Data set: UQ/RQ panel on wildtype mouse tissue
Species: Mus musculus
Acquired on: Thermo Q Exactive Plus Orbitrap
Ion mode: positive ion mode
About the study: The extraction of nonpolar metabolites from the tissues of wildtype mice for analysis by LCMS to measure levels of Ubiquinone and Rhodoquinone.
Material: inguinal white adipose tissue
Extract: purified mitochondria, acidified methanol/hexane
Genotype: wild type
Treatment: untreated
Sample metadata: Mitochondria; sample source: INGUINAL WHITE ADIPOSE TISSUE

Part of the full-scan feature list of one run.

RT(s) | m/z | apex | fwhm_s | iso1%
421 | 727.466 | 1.6e4 | 6 | -
421 | 710.662 | 1.4e4 | 14 | -
421 | 726.467 | 1.3e4 | 7 | -
421 | 931.786 | 4.3e4 | 16 | -
421 | 904.730 | 1.9e4 | 18 | -
421 | 957.793 | 1.8e4 | 6 | -
421 | 799.579 | 1.6e4 | 6 | -
421 | 639.617 | 1.5e4 | 10 | -
421 | 916.691 | 1.3e4 | 7 | -
422 | 702.534 | 2.3e4 | 34 | -
422 | 605.419 | 2.0e4 | 25 | -
423 | 667.644 | 6.9e4 | 13 | -
423 | 600.470 | 3.7e4 | 198 | -
423 | 731.490 | 1.6e4 | 22 | -
423 | 813.619 | 1.3e4 | 11 | -
423 | 605.530 | 1.3e4 | 18 | -
424 | 883.674 | 5.3e4 | 4 | -
424 | 868.697 | 4.3e4 | 11 | -
424 | 933.678 | 3.7e4 | 28 | -
424 | 872.771 | 3.4e4 | 20 | 54
424 | 908.676 | 2.9e4 | 15 | -
424 | 899.774 | 2.6e4 | 4 | -
424 | 940.721 | 2.2e4 | 12 | -
424 | 751.526 | 2.1e4 | 23 | -
424 | 973.758 | 1.9e4 | 17 | 87
424 | 945.721 | 1.9e4 | 18 | -
424 | 916.682 | 1.9e4 | 11 | -
424 | 889.660 | 1.9e4 | 3 | 64
424 | 788.603 | 1.8e4 | 13 | -
424 | 787.585 | 1.7e4 | 12 | -
424 | 857.653 | 1.6e4 | 5 | 85
424 | 817.466 | 1.5e4 | 27 | -
424 | 666.470 | 1.4e4 | 7 | -
424 | 655.382 | 1.4e4 | 34 | -
424 | 966.725 | 1.3e4 | 7 | -
424 | 865.672 | 2.5e4 | 12 | -
424 | 767.532 | 1.8e4 | 33 | -
424 | 958.803 | 1.3e4 | 8 | -
424 | 949.728 | 1.3e4 | 4 | -
425 | 649.437 | 2.1e4 | 9 | -
425 | 726.455 | 2.0e4 | 19 | -
425 | 738.541 | 1.6e4 | 24 | -
425 | 673.538 | 1.6e4 | 5 | -
425 | 619.428 | 1.3e4 | 21 | -
425 | 958.788 | 1.4e4 | 10 | -
426 | 793.582 | 1.8e4 | 15 | -
426 | 804.813 | 1.5e4 | 4 | 48
427 | 638.616 | 2.7e4 | 4 | -
427 | 781.744 | 2.3e4 | 7 | 46
427 | 819.591 | 1.8e4 | 17 | -
427 | 857.667 | 1.7e4 | 6 | -
427 | 910.713 | 7.3e4 | 4 | -
427 | 649.447 | 2.0e4 | 11 | -
427 | 878.722 | 2.0e4 | 15 | -
427 | 899.785 | 2.0e4 | 7 | -
427 | 727.457 | 1.8e4 | 22 | -
427 | 773.426 | 1.7e4 | 7 | -
427 | 957.789 | 1.7e4 | 5 | -
427 | 788.612 | 1.7e4 | 4 | -
427 | 811.566 | 1.5e4 | 4 | -
427 | 840.653 | 1.5e4 | 7 | -
427 | 746.562 | 1.4e4 | 7 | -
428 | 792.585 | 1.9e4 | 10 | -
429 | 776.787 | 2.4e4 | 11 | 54
429 | 915.823 | 2.0e4 | 7 | -
429 | 936.727 | 4.1e4 | 16 | -
429 | 915.691 | 2.3e4 | 6 | -
429 | 863.631 | 1.8e4 | 11 | -
429 | 639.413 | 1.4e4 | 4 | 41
429 | 838.612 | 1.3e4 | 7 | -
430 | 907.661 | 4.0e4 | 9 | -
430 | 934.709 | 2.0e4 | 6 | -
430 | 839.639 | 1.7e4 | 17 | -
430 | 611.619 | 1.7e4 | 30 | -
430 | 887.712 | 1.6e4 | 9 | -
430 | 656.526 | 1.4e4 | 6 | -
430 | 978.718 | 1.7e4 | 10 | -
430 | 605.409 | 1.3e4 | 7 | -
431 | 885.697 | 4.9e4 | 22 | 54
431 | 951.705 | 3.5e4 | 11 | 67
431 | 916.850 | 2.5e4 | 6 | -
431 | 799.584 | 1.4e4 | 10 | -
431 | 777.585 | 1.3e4 | 7 | 52
431 | 703.527 | 1.3e4 | 12 | -
432 | 693.475 | 1.5e4 | 10 | -
432 | 835.572 | 1.8e4 | 12 | -
433 | 927.680 | 2.0e4 | 4 | -
433 | 645.506 | 1.8e4 | 33 | -
433 | 877.725 | 2.6e4 | 13 | -
433 | 903.749 | 2.2e4 | 7 | -
433 | 661.502 | 1.9e4 | 11 | 40
434 | 925.692 | 3.4e4 | 7 | -
434 | 973.747 | 1.4e4 | 5 | -
435 | 864.800 | 2.9e4 | 11 | -
435 | 841.734 | 4.4e4 | 7 | 69
435 | 836.770 | 2.9e4 | 7 | -
435 | 926.676 | 1.9e4 | 2 | -
435 | 617.468 | 1.9e4 | 25 | -
435 | 652.639 | 1.3e4 | 6 | -
437 | 615.574 | 5.4e4 | 20 | -
437 | 857.693 | 4.4e4 | 7 | 58
437 | 877.717 | 2.1e4 | 3 | -
437 | 963.719 | 1.4e4 | 9 | 92
437 | 887.702 | 1.9e4 | 12 | -
437 | 967.696 | 1.7e4 | 7 | -
437 | 619.440 | 1.5e4 | 10 | -
438 | 656.519 | 1.4e4 | 5 | -
438 | 901.798 | 1.7e4 | 4 | -
438 | 945.730 | 1.6e4 | 7 | 87
440 | 638.615 | 2.4e4 | 7 | 54
440 | 873.782 | 1.8e4 | 10 | -
440 | 733.545 | 1.6e4 | 41 | -
440 | 944.723 | 1.4e4 | 14 | -
440 | 763.554 | 1.3e4 | 25 | -
440 | 890.808 | 1.3e4 | 6 | -
440 | 615.586 | 4.7e4 | 20 | -
440 | 885.692 | 4.3e4 | 5 | -
440 | 626.665 | 3.4e4 | 27 | 51
440 | 861.594 | 2.5e4 | 11 | -
440 | 866.675 | 2.2e4 | 19 | -
440 | 632.647 | 2.0e4 | 15 | -
440 | 879.601 | 1.9e4 | 6 | -
440 | 776.577 | 1.8e4 | 71 | -
440 | 837.594 | 1.8e4 | 26 | -
440 | 673.517 | 1.8e4 | 6 | -
440 | 629.495 | 1.6e4 | 16 | -
440 | 888.788 | 1.5e4 | 4 | -
440 | 813.617 | 1.4e4 | 11 | -
440 | 601.517 | 1.4e4 | 6 | -
440 | 799.579 | 1.4e4 | 15 | -
440 | 773.560 | 1.3e4 | 8 | -
440 | 820.605 | 1.3e4 | 16 | -
441 | 685.425 | 7.0e4 | 4 | -
441 | 943.707 | 3.4e4 | 24 | -
441 | 889.650 | 2.2e4 | 13 | -
441 | 942.709 | 2.0e4 | 10 | -
441 | 975.769 | 1.9e4 | 2 | -
441 | 747.551 | 1.7e4 | 15 | -
441 | 656.531 | 1.4e4 | 6 | -
441 | 814.639 | 1.4e4 | 24 | -
441 | 843.703 | 1.6e4 | 4 | -
442 | 992.744 | 2.2e4 | 15 | -
443 | 968.717 | 1.9e4 | 9 | -
443 | 854.592 | 1.5e4 | 13 | -
443 | 721.501 | 1.4e4 | 11 | -
443 | 738.543 | 1.6e4 | 11 | -
444 | 731.490 | 1.7e4 | 9 | -
445 | 928.845 | 7.0e4 | 8 | 63
445 | 930.855 | 5.0e4 | 9 | 52
445 | 976.762 | 1.5e4 | 15 | -
445 | 832.632 | 1.4e4 | 48 | -
445 | 965.726 | 5.3e4 | 15 | 81
445 | 910.809 | 3.6e4 | 6 | -
445 | 931.684 | 2.7e4 | 9 | -
445 | 669.422 | 2.6e4 | 28 | -
445 | 927.734 | 2.4e4 | 14 | -
445 | 791.550 | 2.3e4 | 4 | -
445 | 975.761 | 1.9e4 | 18 | 72
445 | 855.769 | 1.8e4 | 4 | -
445 | 774.582 | 1.8e4 | 49 | -
445 | 858.667 | 1.7e4 | 6 | -
445 | 817.581 | 1.7e4 | 12 | -
445 | 811.566 | 1.6e4 | 18 | -
445 | 857.658 | 1.6e4 | 5 | -
445 | 991.741 | 1.5e4 | 11 | -
445 | 683.433 | 1.5e4 | 19 | -
445 | 819.596 | 1.4e4 | 14 | -
445 | 647.463 | 1.4e4 | 18 | -
445 | 993.747 | 1.4e4 | 10 | -
445 | 706.510 | 1.3e4 | 13 | -
446 | 604.533 | 7.0e4 | 14 | -
446 | 677.474 | 3.0e4 | 20 | -
446 | 704.518 | 2.0e4 | 72 | -
446 | 702.525 | 1.9e4 | 11 | -
446 | 605.419 | 1.9e4 | 48 | -
446 | 796.527 | 1.8e4 | 11 | -
446 | 777.583 | 1.7e4 | 20 | -
446 | 932.874 | 1.6e4 | 9 | -
446 | 746.559 | 1.5e4 | 33 | -
446 | 693.473 | 1.5e4 | 7 | -
446 | 958.886 | 1.7e4 | 13 | -
446 | 689.518 | 1.6e4 | 9 | -
447 | 905.849 | 4.3e4 | 12 | -
447 | 906.839 | 1.4e4 | 10 | -
448 | 605.538 | 2.3e4 | 14 | -
448 | 652.448 | 2.0e4 | 18 | -
448 | 901.746 | 2.2e4 | 6 | -
448 | 968.728 | 1.9e4 | 10 | -
448 | 916.690 | 1.6e4 | 9 | -
448 | 819.584 | 1.6e4 | 6 | -
448 | 905.642 | 1.5e4 | 6 | -
449 | 775.576 | 1.9e4 | 25 | -
449 | 746.566 | 1.5e4 | 6 | -
449 | 793.587 | 1.4e4 | 12 | -
449 | 653.448 | 1.4e4 | 20 | -
449 | 659.506 | 1.3e4 | 20 | -
451 | 686.544 | 2.5e4 | 55 | -
451 | 702.535 | 2.1e4 | 7 | -
451 | 811.563 | 1.9e4 | 16 | -
451 | 932.870 | 1.4e4 | 14 | -
451 | 939.716 | 5.8e4 | 31 | -
451 | 614.489 | 2.9e4 | 191 | -
451 | 630.622 | 1.9e4 | 18 | -
451 | 744.581 | 1.8e4 | 57 | -
451 | 944.717 | 1.7e4 | 6 | -
451 | 796.546 | 1.5e4 | 4 | -
451 | 601.517 | 1.4e4 | 9 | -
451 | 817.584 | 1.3e4 | 6 | -
452 | 941.709 | 4.7e4 | 32 | -
452 | 879.794 | 2.5e4 | 10 | -
452 | 651.452 | 2.2e4 | 26 | -
452 | 649.444 | 2.0e4 | 41 | -
452 | 632.636 | 1.6e4 | 15 | -
452 | 619.427 | 1.5e4 | 16 | -
452 | 814.636 | 1.3e4 | 16 | -
453 | 705.517 | 1.4e4 | 6 | -
454 | 940.718 | 4.3e4 | 22 | -
454 | 942.710 | 2.6e4 | 26 | -
454 | 889.667 | 2.5e4 | 14 | -
454 | 796.527 | 2.0e4 | 14 | -
454 | 785.574 | 1.5e4 | 8 | -
454 | 601.462 | 1.3e4 | 11 | -
455 | 810.550 | 2.3e4 | 67 | -
455 | 666.464 | 1.8e4 | 63 | 60
455 | 673.535 | 1.6e4 | 4 | -
456 | 705.508 | 1.4e4 | 17 | -
456 | 913.711 | 5.3e4 | 25 | -
456 | 732.556 | 2.5e4 | 56 | -
456 | 693.471 | 1.5e4 | 9 | -
456 | 719.551 | 1.3e4 | 20 | -
457 | 933.698 | 2.6e4 | 9 | -
457 | 890.658 | 1.4e4 | 17 | -
458 | 887.708 | 1.6e4 | 8 | -
459 | 689.529 | 1.8e4 | 27 | -
459 | 799.584 | 1.5e4 | 6 | -
459 | 837.590 | 1.4e4 | 8 | -
459 | 738.543 | 1.4e4 | 32 | -
460 | 767.527 | 2.0e4 | 22 | -
460 | 648.472 | 1.5e4 | 7 | -
460 | 721.499 | 1.5e4 | 13 | -
460 | 814.643 | 1.3e4 | 8 | -
461 | 914.708 | 2.7e4 | 10 | -
461 | 934.686 | 2.1e4 | 12 | -
461 | 727.464 | 2.0e4 | 21 | -
461 | 791.546 | 2.0e4 | 19 | -
461 | 702.522 | 2.0e4 | 4 | -
461 | 788.606 | 2.0e4 | 52 | 54
461 | 965.713 | 1.8e4 | 20 | -
461 | 629.504 | 1.8e4 | 20 | -
461 | 775.584 | 1.7e4 | 7 | -
461 | 926.749 | 1.6e4 | 4 | -
461 | 816.658 | 1.4e4 | 6 | -
461 | 879.776 | 2.4e4 | 22 | -
461 | 886.702 | 2.4e4 | 34 | -
462 | 750.531 | 2.1e4 | 5 | -
462 | 677.481 | 2.0e4 | 30 | -
462 | 617.469 | 1.6e4 | 14 | -
462 | 656.532 | 1.4e4 | 6 | -
462 | 673.530 | 1.4e4 | 8 | -
462 | 838.604 | 1.3e4 | 14 | -
462 | 915.688 | 4.2e4 | 35 | -
462 | 873.738 | 2.4e4 | 6 | -
462 | 916.678 | 2.0e4 | 12 | -
462 | 863.619 | 2.0e4 | 41 | -
462 | 760.578 | 1.9e4 | 39 | -
462 | 819.591 | 1.6e4 | 31 | -
462 | 601.476 | 1.5e4 | 6 | -
462 | 905.635 | 1.5e4 | 18 | -
462 | 733.546 | 1.3e4 | 18 | -
462 | 843.680 | 1.3e4 | 2 | -
462 | 848.778 | 1.3e4 | 9 | -
463 | 910.692 | 4.5e4 | 36 | -
463 | 925.743 | 3.0e4 | 19 | -
463 | 900.814 | 2.7e4 | 18 | -
463 | 945.721 | 2.2e4 | 33 | -
463 | 880.774 | 1.9e4 | 18 | -
463 | 866.674 | 1.9e4 | 13 | -
463 | 813.623 | 1.6e4 | 15 | -
463 | 674.507 | 1.3e4 | 26 | -
464 | 723.514 | 2.2e4 | 4 | -
464 | 839.651 | 1.7e4 | 4 | 80
465 | 874.790 | 3.1e4 | 30 | -
465 | 861.586 | 2.0e4 | 7 | -
465 | 732.561 | 1.8e4 | 6 | -
465 | 643.518 | 1.5e4 | 43 | -
465 | 848.772 | 1.3e4 | 28 | -
465 | 766.533 | 2.9e4 | 9 | -
465 | 661.504 | 2.1e4 | 44 | -
465 | 751.528 | 2.0e4 | 41 | -
465 | 966.720 | 1.6e4 | 9 | -
466 | 638.615 | 3.1e4 | 10 | 43
466 | 877.799 | 2.4e4 | 6 | -
466 | 731.485 | 1.7e4 | 15 | -
466 | 969.717 | 1.6e4 | 26 | -
466 | 791.556 | 1.6e4 | 4 | -
466 | 773.428 | 1.6e4 | 9 | -
466 | 801.591 | 1.6e4 | 37 | -
467 | 710.507 | 2.0e4 | 6 | -
467 | 682.487 | 1.8e4 | 28 | -
467 | 775.573 | 1.4e4 | 10 | -
467 | 916.684 | 1.3e4 | 9 | -
468 | 601.462 | 1.5e4 | 9 | -
468 | 693.475 | 1.5e4 | 7 | -
469 | 935.702 | 4.8e4 | 41 | -
469 | 870.714 | 3.9e4 | 15 | -
469 | 866.672 | 2.2e4 | 16 | -
469 | 908.662 | 2.0e4 | 6 | -
469 | 905.612 | 1.8e4 | 5 | -
469 | 926.704 | 1.7e4 | 7 | -
469 | 791.541 | 1.7e4 | 4 | -
469 | 787.588 | 1.5e4 | 4 | -
469 | 811.569 | 1.5e4 | 14 | -
469 | 938.730 | 3.3e4 | 26 | -
469 | 916.856 | 2.1e4 | 10 | -
469 | 858.655 | 1.5e4 | 4 | -
469 | 862.606 | 1.3e4 | 27 | -
470 | 746.553 | 1.4e4 | 16 | -
471 | 937.716 | 5.3e4 | 27 | -
471 | 666.640 | 4.3e4 | 32 | 51
471 | 732.553 | 2.0e4 | 15 | -
471 | 940.735 | 1.9e4 | 6 | -
471 | 954.722 | 1.4e4 | 7 | -
471 | 719.543 | 1.3e4 | 17 | -
472 | 696.652 | 6.5e4 | 30 | 46
472 | 619.437 | 1.4e4 | 17 | -
472 | 617.470 | 1.3e4 | 5 | -
472 | 638.603 | 4.5e4 | 9 | 48
472 | 702.524 | 2.0e4 | 7 | -
472 | 601.475 | 1.4e4 | 9 | -
472 | 648.477 | 1.4e4 | 10 | -
473 | 659.515 | 1.6e4 | 9 | -
473 | 702.536 | 2.0e4 | 18 | 56
474 | 890.820 | 4.6e4 | 11 | 43
474 | 710.512 | 2.1e4 | 22 | -
474 | 717.563 | 1.4e4 | 7 | -
475 | 953.724 | 2.0e4 | 15 | -
475 | 914.726 | 1.8e4 | 5 | -
475 | 776.575 | 1.5e4 | 16 | -
475 | 870.719 | 4.1e4 | 27 | -
475 | 871.726 | 3.6e4 | 18 | -
475 | 889.658 | 2.2e4 | 23 | 46
475 | 899.772 | 2.1e4 | 4 | -
475 | 630.620 | 2.1e4 | 18 | -
475 | 881.634 | 1.9e4 | 4 | -
475 | 927.702 | 1.8e4 | 8 | -
475 | 641.593 | 1.8e4 | 29 | -
475 | 775.575 | 1.8e4 | 8 | -
475 | 887.720 | 1.7e4 | 10 | -
475 | 955.713 | 1.6e4 | 10 | -
475 | 744.581 | 1.5e4 | 15 | -
475 | 727.462 | 1.5e4 | 4 | -
475 | 677.473 | 1.5e4 | 7 | -
475 | 946.727 | 1.4e4 | 18 | -
476 | 791.543 | 1.9e4 | 9 | -
476 | 748.549 | 1.7e4 | 11 | -
476 | 887.705 | 1.6e4 | 10 | -
476 | 944.714 | 1.6e4 | 26 | -
476 | 837.593 | 1.5e4 | 15 | -
476 | 773.447 | 1.4e4 | 10 | -
477 | 792.593 | 2.1e4 | 32 | -
477 | 877.722 | 2.0e4 | 9 | -
477 | 864.811 | 1.8e4 | 6 | -
477 | 843.688 | 1.5e4 | 5 | -
477 | 954.733 | 1.5e4 | 9 | -
477 | 733.554 | 1.4e4 | 7 | -
477 | 830.632 | 1.3e4 | 4 | -
479 | 617.470 | 1.7e4 | 9 | -
479 | 751.529 | 1.6e4 | 4 | -
479 | 902.836 | 1.5e4 | 3 | -
479 | 811.557 | 1.5e4 | 7 | -
480 | 886.721 | 2.4e4 | 9 | -
480 | 927.709 | 2.0e4 | 5 | -
480 | 926.717 | 1.4e4 | 4 | -
480 | 733.544 | 1.3e4 | 5 | -
480 | 878.818 | 1.5e4 | 2 | -
481 | 796.525 | 1.7e4 | 3 | -
481 | 925.728 | 2.6e4 | 7 | -
481 | 774.582 | 1.6e4 | 9 | -
481 | 689.523 | 1.6e4 | 3 | -
481 | 967.696 | 1.5e4 | 4 | 67
481 | 639.605 | 1.7e4 | 4 | -
481 | 853.729 | 1.5e4 | 6 | -
481 | 880.782 | 1.3e4 | 2 | -
481 | 885.695 | 4.4e4 | 50 | -
481 | 936.707 | 3.5e4 | 39 | -
481 | 642.512 | 3.2e4 | 157 | 48
481 | 886.711 | 2.4e4 | 6 | -
481 | 934.696 | 2.4e4 | 19 | -
481 | 914.733 | 2.1e4 | 6 | -
481 | 842.681 | 1.8e4 | 35 | -
481 | 811.569 | 1.7e4 | 1 | -
481 | 785.574 | 1.6e4 | 4 | -
481 | 787.585 | 1.5e4 | 8 | -
481 | 840.668 | 1.5e4 | 2 | -
481 | 817.584 | 1.4e4 | 11 | -
481 | 799.583 | 1.3e4 | 18 | 67
481 | 835.570 | 2.4e4 | 59 | -
481 | 861.593 | 2.2e4 | 12 | -
481 | 889.661 | 2.1e4 | 3 | -
481 | 682.485 | 2.1e4 | 36 | -
